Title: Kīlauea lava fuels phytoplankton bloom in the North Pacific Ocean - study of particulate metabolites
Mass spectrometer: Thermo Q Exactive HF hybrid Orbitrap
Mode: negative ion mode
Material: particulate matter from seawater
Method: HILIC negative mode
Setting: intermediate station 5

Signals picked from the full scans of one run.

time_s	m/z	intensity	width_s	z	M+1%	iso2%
1125	60.979	1.0e5	14	-	-	-
1126	61.004	1.2e5	10	-	-	-
1126	560.876	1.1e5	5	-	-	-
1126	264.943	8.5e4	6	-	-	-
1127	212.834	1.1e5	60	-	-	-
1128	214.081	3.1e5	8	-	-	-
1128	61.017	1.9e5	6	-	-	-
1128	115.039	1.4e5	18	-	-	-
1130	311.897	8.6e4	27	-	-	-
1130	61.036	1.3e5	10	-	-	-
1131	78.958	1.2e5	12	-	-	-
1131	129.091	7.8e4	29	-	-	-
1132	192.972	3.2e5	286	-	-	-
1132	157.997	5.4e4	10	-	-	-
1133	158.925	1.6e5	11	-	-	-
1133	118.941	1.6e5	14	-	-	-
1133	138.931	9.0e4	6	-	-	-
1134	109.040	2.7e5	13	-	-	-
1134	68.013	1.8e5	6	-	-	-
1135	60.974	1.2e5	17	-	-	-
1136	60.947	1.6e5	16	-	-	-
1136	96.976	8.3e4	13	-	-	-
1137	81.045	7.7e4	6	-	-	-
1138	61.027	1.9e5	13	-	-	-
1138	60.957	1.4e5	6	-	-	-
1138	172.976	8.0e4	17	-	-	-
1138	193.973	7.3e4	9	-	-	-
1141	61.009	1.1e5	16	-	-	-
1142	93.033	2.3e5	37	-	-	-
1142	227.694	1.4e5	34	-	-	-
1142	117.928	1.2e5	20	-	-	-
1142	134.985	7.9e4	8	-	-	-
1142	560.876	6.9e4	8	-	-	-
1143	109.941	1.2e5	30	-	-	-
1144	310.898	1.1e5	6	-	-	-
1145	60.974	1.0e5	15	-	-	-
1145	184.937	4.5e4	9	-	-	-
1146	190.918	1.1e5	49	-	-	-
1146	312.897	9.4e4	6	-	-	-
1146	214.833	8.7e4	56	-	-	-
1148	150.950	8.6e4	24	-	-	-
1149	129.091	8.8e4	20	-	-	-
1149	61.004	8.2e4	6	-	-	-
1149	136.978	8.0e4	13	-	-	-
1149	212.872	6.3e4	14	-	-	-
1150	60.974	1.2e5	12	-	-	-
1151	136.051	1.1e5	8	-	-	-
1152	132.056	2.0e5	14	-	-	-
1152	92.024	1.1e5	15	-	-	-
1152	105.045	9.7e4	13	-	-	-
1152	95.024	6.0e4	5	-	-	-
1152	121.051	1.6e5	5	-	-	-
1152	118.040	1.6e5	6	-	-	-
1152	120.056	1.4e5	12	-	-	-
1152	148.051	1.2e5	9	-	-	-
1152	311.897	6.0e4	7	-	-	-
1153	228.070	1.1e5	39	-	-	-
1153	283.630	7.9e4	59	-	-	-
1153	138.913	7.0e4	9	-	-	-
1154	109.040	3.2e5	12	-	-	-
1154	68.013	1.5e5	8	-	-	-
1154	145.051	1.4e5	12	-	-	-
1154	82.029	8.4e4	10	-	-	-
1155	214.080	2.6e5	32	-	-	-
1155	174.940	1.5e5	38	-	-	-
1156	60.947	1.3e5	8	-	-	-
1158	99.925	8.0e4	14	-	-	-
1160	61.004	8.7e4	6	-	-	-
1161	250.963	8.9e4	16	-	-	-
1161	61.006	8.4e4	5	-	-	-
1162	213.074	2.3e5	7	-	-	-
1162	61.009	1.1e5	6	-	-	-
1162	310.898	1.0e5	8	-	-	-
1162	87.008	7.2e4	15	-	-	-
1163	61.027	2.0e5	14	-	-	-
1163	163.062	1.0e5	12	-	-	-
1163	111.019	5.8e4	6	-	-	-
1164	120.056	2.3e5	5	-	-	-
1164	118.040	2.2e5	5	-	-	-
1164	145.051	2.0e5	7	-	-	-
1164	61.036	1.8e5	20	-	-	-
1164	60.947	1.5e5	8	-	-	-
1164	136.051	1.5e5	13	-	-	-
1164	134.035	1.4e5	21	-	-	-
1165	214.081	2.6e5	15	-	-	-
1165	118.965	2.4e5	137	-	-	-
1166	222.930	1.1e5	77	-	-	-
1166	250.922	8.6e4	6	-	-	-
1166	165.019	6.5e4	7	-	-	-
1167	138.913	6.4e4	5	-	-	-
1168	134.960	1.1e5	104	-	-	-
1168	92.024	8.7e4	7	-	-	-
1168	193.973	8.5e4	46	-	-	-
1168	117.018	5.7e4	7	-	-	-
1171	60.967	1.3e5	5	-	-	-
1171	60.979	8.4e4	4	-	-	-
1172	190.918	1.1e5	24	-	-	-
1173	60.869	3.3e5	9	-	-	-
1173	61.017	2.0e5	12	-	-	-
1173	171.138	8.1e4	7	-	-	-
